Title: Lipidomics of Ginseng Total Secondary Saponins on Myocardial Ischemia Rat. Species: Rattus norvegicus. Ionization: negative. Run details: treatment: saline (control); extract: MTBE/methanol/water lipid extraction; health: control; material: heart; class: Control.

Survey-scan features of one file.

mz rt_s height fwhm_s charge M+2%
713.474 199 5.8e3 7 - -
740.493 199 5.6e3 5 - -
853.578 205 5.4e3 7 - -
826.559 205 3.7e3 8 - -
949.672 211 8.2e3 9 1 -
853.579 243 1.5e3 8 - -
949.673 246 1.1e3 9 - -
724.505 255 1.2e3 9 - -
724.506 295 1.5e3 16 - -
949.672 297 1.3e3 17 - -
713.474 345 2.5e3 11 - -
842.247 347 4.0e3 12 - -
826.557 350 1.6e3 11 - -
741.496 351 1.8e3 7 - -
724.506 351 1.4e3 26 - -
949.672 377 1.9e3 20 - -
766.195 386 3.5e3 15 - -
575.240 389 2.7e3 12 - -
751.246 396 9.9e3 8 - -
687.273 396 3.2e3 5 - -
709.276 397 2.3e3 8 - -
685.276 398 3.8e3 9 - -
661.220 398 1.4e3 8 - -
685.264 399 2.6e3 11 - -
661.259 399 1.6e3 16 1 -
759.362 400 3.4e3 5 - -
828.571 400 1.3e3 15 - -
829.559 401 3.6e3 21 - -
623.225 401 2.4e3 16 - -
601.394 401 1.2e3 14 - -
623.212 401 1.1e3 16 - -
602.249 402 4.8e3 21 - -
716.475 402 3.3e3 11 - -
601.200 402 1.9e3 14 - -
426.788 402 1.6e3 22 - -
827.563 403 8.6e3 25 - -
626.258 403 2.4e3 15 - -
695.919 403 2.3e3 7 - -
685.208 404 3.4e3 13 - -
649.255 405 5.3e3 13 1 -
